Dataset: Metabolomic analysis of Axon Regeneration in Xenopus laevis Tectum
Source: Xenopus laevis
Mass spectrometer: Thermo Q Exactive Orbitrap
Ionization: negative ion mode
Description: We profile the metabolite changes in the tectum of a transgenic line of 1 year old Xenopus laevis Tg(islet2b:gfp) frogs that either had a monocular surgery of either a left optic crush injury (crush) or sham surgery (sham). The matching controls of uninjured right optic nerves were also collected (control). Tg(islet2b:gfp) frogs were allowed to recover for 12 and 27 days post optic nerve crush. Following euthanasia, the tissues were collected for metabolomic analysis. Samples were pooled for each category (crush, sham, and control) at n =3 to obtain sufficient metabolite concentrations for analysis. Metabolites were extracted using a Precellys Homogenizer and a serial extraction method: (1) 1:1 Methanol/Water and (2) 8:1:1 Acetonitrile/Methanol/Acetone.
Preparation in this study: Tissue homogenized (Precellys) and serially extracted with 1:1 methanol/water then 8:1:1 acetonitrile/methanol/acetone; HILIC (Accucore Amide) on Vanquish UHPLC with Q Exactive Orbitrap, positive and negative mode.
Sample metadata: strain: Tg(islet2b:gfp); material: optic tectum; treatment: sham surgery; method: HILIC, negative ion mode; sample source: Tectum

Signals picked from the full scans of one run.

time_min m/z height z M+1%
5.35 262.8484 6.9e3 - -
5.35 261.9805 6.5e3 - -
5.37 258.9850 6.2e3 - -
5.39 231.8183 4.3e3 - -
5.39 210.9315 3.9e3 - -
5.40 190.9280 1.3e5 - -
5.40 208.9343 7.7e3 - -
5.42 172.0914 5.5e4 - -
5.42 172.0955 8.1e3 - -
5.42 182.8995 3.9e3 - -
5.44 115.9197 4.8e3 - -
5.47 172.1113 9.2e3 - -
5.47 162.8433 5.4e3 - -
5.49 105.0183 1.6e5 - -
5.49 190.9281 1.5e5 - -
5.49 75.0076 1.1e4 - -
5.49 88.0028 9.2e3 - -
5.49 239.9131 4.1e3 - -
5.51 125.8993 7.6e4 - -
5.51 307.9612 1.6e4 - -
5.51 105.9594 1.2e4 - -
5.51 164.0040 3.8e3 - -
5.53 82.9707 1.4e5 - -
5.53 256.0498 1.4e5 1 11
5.53 214.1348 1.4e5 - -
5.53 160.8431 6.6e4 - -
5.53 148.0066 5.6e4 - -
5.53 125.8982 5.6e4 - -
5.53 156.0559 2.1e4 - -
5.53 254.7629 1.1e4 - -
5.53 173.0938 1.0e4 - -
5.53 184.0192 9.3e3 - -
5.53 87.7297 7.2e3 - -
5.53 233.1126 5.8e3 - -
5.53 87.7321 5.8e3 - -
5.53 259.9633 5.4e3 - -
5.53 277.1228 5.2e3 - -
5.53 139.0011 5.1e3 - -
5.53 119.9460 5.0e3 - -
5.53 425.2048 5.0e3 - -
5.53 260.0391 4.8e3 - -
5.53 244.8769 4.8e3 - -
5.53 339.2004 4.1e3 - -
5.53 87.7315 4.0e3 - -
5.53 228.0645 3.9e3 - -
5.53 87.7275 3.8e3 - -
5.53 263.1155 3.8e3 - -
5.53 256.7610 3.7e3 - -
5.53 132.8514 3.6e3 - -
5.54 179.0555 2.2e4 1 14
5.54 138.9060 5.6e3 - -
5.56 293.0287 4.9e3 - -
5.58 225.0615 1.7e5 1 6
5.58 155.8734 1.6e5 - -
5.58 102.9557 1.3e5 - -
5.58 221.0528 1.1e5 - -
5.58 105.0182 1.1e5 - -
5.58 231.0817 7.8e4 - -
5.58 84.9500 7.2e4 - -
5.58 89.0233 5.7e4 - -
5.58 157.8718 5.6e4 - -
5.58 245.0435 5.1e4 1 5
5.58 221.8004 5.1e4 - -
5.58 173.0845 4.6e4 - -
5.58 223.7986 4.6e4 - -
5.58 104.9528 4.3e4 - -
5.58 383.1577 4.2e4 - -
5.58 223.0499 4.2e4 - -
5.58 255.0725 3.8e4 1 8
5.58 157.8704 3.4e4 - -
5.58 92.9269 3.3e4 - -
5.58 293.0495 3.3e4 1 9
5.58 170.9436 3.2e4 - -
5.58 382.1640 3.1e4 - -
5.58 225.7957 2.6e4 - -
5.58 128.0343 2.6e4 - -
5.58 258.9162 2.5e4 - -
5.58 182.0221 2.4e4 - -
5.58 248.8873 2.1e4 - -
5.58 269.0884 1.9e4 - -
5.58 244.0959 1.9e4 - -
5.58 305.9637 1.8e4 1 14
5.58 94.9240 1.7e4 - -
5.58 135.0290 1.7e4 - -
5.58 100.0029 1.7e4 - -
5.58 263.0181 1.6e4 - -
5.58 391.1896 1.6e4 1 27
5.58 264.9348 1.4e4 - -
5.58 194.9149 1.4e4 - -
5.58 185.0757 1.3e4 - -
5.58 150.9408 1.3e4 - -
5.58 300.0971 1.2e4 - -
5.58 220.0495 1.2e4 - -
5.58 262.1202 1.1e4 - -
5.58 299.0696 1.1e4 - -
5.58 172.9406 1.0e4 - -
5.58 254.9060 1.0e4 - -
5.58 208.0593 1.0e4 - -
5.58 208.0697 9.9e3 - -
5.58 185.0215 9.6e3 - -
5.58 157.0111 7.8e3 - -
5.58 282.0381 7.7e3 - -
5.58 211.0586 7.6e3 - -
5.58 242.0519 7.5e3 - -
5.58 227.7939 7.5e3 - -
5.58 275.1085 7.1e3 - -
5.58 176.8889 7.0e3 - -
5.58 162.9121 6.9e3 - -
5.58 129.9749 6.9e3 - -
5.58 131.0354 6.7e3 - -
5.58 254.1248 6.7e3 - -
5.58 220.1002 6.4e3 - -
5.58 160.9148 6.4e3 - -
5.58 323.0600 6.4e3 - -
5.58 230.0784 6.1e3 - -
5.58 124.0064 5.7e3 - -
5.58 174.0402 5.3e3 - -
5.58 274.0063 5.0e3 - -
5.58 242.9436 4.9e3 - -
5.58 72.9919 4.8e3 - -
5.58 257.9193 4.4e3 - -
5.58 322.8935 4.4e3 - -
5.58 226.0488 4.3e3 - -
5.58 212.0682 4.2e3 - -
5.58 200.0692 4.2e3 - -
5.58 299.0990 4.1e3 - -
5.58 329.1317 4.1e3 - -
5.58 222.7904 4.0e3 - -
5.58 262.9765 4.0e3 - -
5.58 247.8904 3.8e3 - -
5.58 256.9031 3.7e3 - -
5.60 218.9632 9.9e3 - -
5.63 82.9707 8.0e4 - -
5.63 156.0559 8.9e3 - -
5.63 132.8699 6.8e3 - -
5.65 186.1032 4.3e4 - -
5.65 112.9869 4.4e3 - -
5.67 172.0834 1.7e4 - -
5.68 136.8622 1.4e5 - -
5.75 186.1032 1.7e4 - -
5.77 128.9586 6.5e4 - -
5.77 105.0182 4.1e4 - -
5.77 190.9279 4.1e4 - -
5.77 248.9606 3.9e4 - -
5.77 231.0816 3.8e4 - -
5.77 104.9527 2.6e4 - -
5.77 196.9466 2.5e4 - -
5.77 238.9316 1.8e4 - -
5.77 91.0010 1.4e4 - -
5.77 316.9482 1.3e4 - -
5.77 254.9058 9.4e3 - -
5.77 332.9223 9.2e3 - -
5.77 186.9176 8.3e3 - -
5.77 137.0082 7.8e3 - -
5.77 228.9027 6.7e3 - -
5.77 326.9037 5.7e3 - -
5.79 218.9632 8.3e3 - -
5.82 160.8413 4.4e4 - -
5.82 162.8383 3.9e4 - -
5.82 138.8592 2.4e4 - -
5.82 179.0555 2.2e4 - -
5.82 264.9347 1.7e4 - -
5.82 158.9903 1.6e4 - -
5.82 164.8354 1.1e4 - -
5.82 116.9274 7.2e3 - -
5.82 240.9287 6.1e3 - -
5.82 306.9194 5.9e3 - -
5.82 384.9359 5.5e3 - -
5.96 105.0182 1.3e4 - -
6.00 102.9557 2.5e4 - -
6.00 82.9707 1.7e4 - -
6.15 132.8668 1.5e4 - -
6.21 80.9736 5.1e4 - -
6.21 82.9707 2.1e4 - -
6.21 128.9586 1.7e4 - -
6.21 190.9279 1.6e4 - -
6.21 105.0182 1.6e4 - -
6.21 82.9529 9.8e3 - -
6.22 172.0873 8.1e4 1 11
6.22 180.9724 6.1e4 - -
6.22 160.8413 5.0e4 - -
6.22 162.8383 4.6e4 - -
6.22 132.8669 3.9e4 - -
6.22 208.0643 3.1e4 1 12
6.22 248.9606 2.7e4 1 5
6.22 134.8640 2.4e4 - -
6.22 134.8651 1.7e4 - -
6.22 164.8354 1.6e4 - -
6.22 170.9435 1.5e4 - -
6.22 170.8701 1.5e4 - -
6.22 238.9316 1.2e4 - -
6.22 180.8990 1.1e4 - -
6.22 218.0932 1.1e4 - -
6.22 136.8621 1.1e4 - -
6.22 258.9161 9.9e3 - -
6.22 172.8672 9.9e3 - -
6.22 316.9482 9.5e3 - -
6.22 215.0325 8.6e3 - -
6.22 130.0611 6.7e3 - -
6.22 306.9194 6.3e3 - -
6.22 264.9347 6.2e3 - -
6.22 248.8872 5.3e3 - -
6.22 89.0232 5.3e3 - -
6.22 127.0003 5.3e3 - -
6.22 326.9037 5.0e3 - -
6.22 198.0492 4.9e3 - -
6.22 172.9406 4.8e3 - -
6.22 137.0082 4.5e3 - -
6.22 136.8610 4.1e3 - -
6.22 228.9028 3.9e3 - -
6.22 332.9223 3.8e3 - -
6.22 129.9747 3.8e3 - -
6.24 189.9311 5.1e3 - -
6.24 204.9437 4.5e3 - -
6.24 384.9358 4.2e3 - -
6.28 196.0723 2.4e4 - -
6.28 128.9586 1.8e4 - -
6.31 160.8412 2.1e4 - -
6.35 80.9736 5.7e4 - -
6.35 82.9707 2.2e4 - -
6.35 190.9279 1.6e4 - -
6.42 132.8669 1.8e4 - -
6.42 92.0058 1.4e4 - -
6.47 172.0874 6.9e4 - -
6.47 160.8413 5.1e4 - -
6.47 162.8383 4.7e4 - -
6.47 180.9725 4.6e4 - -
6.47 208.0644 2.8e4 - -
6.47 190.9280 1.5e4 - -
6.47 134.8651 1.4e4 - -
6.47 136.8622 8.9e3 - -
6.47 238.9317 8.0e3 - -
6.47 137.0082 4.6e3 - -
6.54 112.9845 1.0e5 1 5
6.54 80.9736 3.0e4 - -
6.54 82.9707 1.1e4 - -
6.54 102.9556 9.3e3 - -
6.54 134.8638 6.1e3 - -
6.54 82.9529 4.8e3 - -
6.54 158.9902 4.0e3 - -
6.55 172.0873 1.1e5 1 10
6.55 160.8413 1.0e5 - -
6.55 162.8383 9.5e4 - -
6.55 132.8669 6.1e4 - -
6.55 180.9725 5.6e4 1 3
6.55 208.0644 4.1e4 - -
6.55 196.0723 2.8e4 - -
6.55 190.9280 2.7e4 - -
6.55 248.9606 2.5e4 - -
6.55 170.8702 2.1e4 - -
6.55 128.9586 1.5e4 - -
6.55 170.9435 1.4e4 - -
6.55 210.0614 1.3e4 - -
6.55 218.0933 1.2e4 - -
6.55 258.9162 1.2e4 - -
6.55 172.8672 1.2e4 - -
6.55 238.9317 1.2e4 - -
6.55 215.0325 1.1e4 - -
6.55 316.9481 8.7e3 - -
6.55 127.0003 6.4e3 - -
6.55 104.9527 6.1e3 - -
6.55 158.8459 5.9e3 - -
6.55 196.9465 5.7e3 - -
6.55 256.0497 5.6e3 - -
6.55 146.9378 5.4e3 - -
6.55 174.9554 5.1e3 - -
6.55 235.0836 4.9e3 - -
6.55 264.9347 4.9e3 - -
6.55 172.9406 4.6e3 - -
6.55 129.9748 4.4e3 - -
6.62 80.9736 2.8e4 - -
6.62 102.9557 1.2e4 - -
6.62 105.0182 7.6e3 - -
6.68 160.8413 8.4e4 1 3
6.68 132.8669 5.2e4 - -
6.68 180.9725 4.0e4 - -
6.68 134.8639 2.8e4 - -
6.68 164.8354 2.4e4 - -
6.68 134.8651 2.0e4 - -
6.68 190.9280 2.0e4 - -
6.68 170.8702 1.5e4 - -
6.68 196.0724 1.3e4 - -
6.68 128.9586 1.2e4 - -
6.68 170.9436 1.1e4 - -
6.68 158.8460 5.9e3 - -
6.68 136.8610 5.7e3 - -
6.68 204.9438 4.6e3 - -
6.68 146.9377 4.1e3 - -
6.68 138.8592 3.7e3 - -
6.71 80.9736 4.3e4 - -
6.71 102.9557 2.1e4 - -
6.71 92.0058 1.1e4 - -
6.71 104.9527 6.7e3 - -
6.71 89.0232 5.9e3 - -
6.71 92.9268 5.3e3 - -
6.71 93.0067 4.8e3 - -
6.71 84.9499 4.2e3 - -
6.80 80.9736 5.8e4 - -
6.80 160.8413 5.6e4 - -
6.80 162.8383 5.2e4 - -
6.80 180.9725 4.2e4 - -
6.80 132.8669 4.1e4 - -
6.80 102.9557 2.5e4 - -
6.80 134.8651 1.7e4 - -
6.80 164.8354 1.7e4 - -
6.80 190.9280 1.4e4 - -
6.80 136.8621 1.3e4 - -
6.80 82.9529 1.3e4 - -
6.80 170.8702 1.3e4 - -
6.80 218.0933 1.2e4 - -
6.80 92.0058 1.2e4 - -
6.80 84.9499 5.4e3 - -
6.80 158.9903 5.3e3 - -
6.87 162.8383 4.8e4 - -
6.87 132.8668 4.4e4 - -
6.87 164.8354 1.5e4 - -
6.90 92.0058 1.7e4 - -
6.90 104.9527 9.6e3 - -
6.96 170.9436 1.2e4 - -
6.96 238.9316 8.9e3 - -
6.96 316.9483 8.1e3 - -
6.96 89.0232 7.8e3 - -
6.96 93.0067 6.1e3 - -
6.97 172.0874 1.0e5 1 12
6.97 160.8413 1.0e5 1 2
6.97 132.8669 7.8e4 - -
6.97 180.9725 4.9e4 1 2
6.97 134.8640 4.7e4 - -
6.97 208.0644 4.3e4 1 9
6.97 134.8651 2.8e4 - -
6.97 248.9606 2.3e4 - -
6.97 136.8622 2.2e4 - -
6.97 190.9280 2.0e4 - -
6.97 170.8702 1.5e4 - -
6.97 218.0933 1.3e4 - -
6.97 172.8673 1.0e4 - -
6.97 136.8610 9.3e3 - -
6.97 180.8991 8.7e3 - -
6.97 258.9162 7.9e3 - -
6.97 158.8460 6.8e3 - -
6.97 196.0723 6.5e3 - -
6.97 256.0497 5.3e3 - -
6.97 155.8733 5.3e3 - -
6.97 196.9466 4.8e3 - -
6.97 174.9555 4.8e3 - -
6.97 264.9348 4.6e3 - -
6.97 326.9038 4.4e3 - -
6.97 172.9407 4.3e3 - -
6.97 286.0814 4.2e3 - -
6.97 228.9028 4.2e3 - -
6.97 248.8872 4.0e3 - -
6.97 146.9378 4.0e3 - -
6.97 384.9360 3.9e3 - -
6.97 204.9438 3.7e3 - -
7.04 105.0182 7.1e3 - -
7.13 132.8669 4.0e4 - -
7.13 102.9557 2.9e4 - -
7.13 136.8622 1.3e4 - -
7.13 210.0614 1.0e4 - -
7.13 170.9436 1.0e4 - -
7.13 238.9317 5.9e3 - -
7.13 93.0067 5.2e3 - -
7.15 160.8413 5.6e4 - -
7.15 162.8384 5.3e4 - -
7.15 164.8354 1.5e4 - -
7.15 170.8702 8.8e3 - -
7.22 160.8413 1.4e5 - -
7.22 162.8384 1.3e5 - -
7.22 172.0874 8.7e4 1 12
7.22 132.8669 8.4e4 - -
7.22 164.8354 4.3e4 - -
7.22 208.0644 3.3e4 - -
7.22 190.9280 2.6e4 - -
7.22 136.8622 2.4e4 - -
7.22 170.8702 2.2e4 - -
7.22 172.8673 1.5e4 - -
7.22 180.8991 1.2e4 - -
7.22 210.0615 1.1e4 - -
7.22 170.9436 9.6e3 - -
7.22 218.0933 8.2e3 - -
7.22 204.9438 5.4e3 - -
7.31 80.9736 2.2e4 - -
7.31 208.9343 4.1e3 - -
7.32 160.8413 1.1e5 - -
7.32 180.9725 4.7e4 - -
7.32 208.0644 3.9e4 1 12
7.32 102.9557 3.3e4 - -
7.32 82.9707 3.1e4 - -
7.32 92.0058 2.1e4 - -
7.32 105.0182 1.8e4 - -
7.32 170.9436 1.4e4 - -
7.32 218.0933 1.4e4 1 11
7.32 93.0067 9.0e3 - -
7.32 92.9268 8.1e3 - -
7.32 84.9500 7.5e3 - -
7.32 89.0232 6.0e3 - -
7.32 172.9406 5.7e3 - -
7.32 94.9239 5.5e3 - -
7.32 286.0812 4.3e3 - -
7.32 129.9748 4.2e3 - -
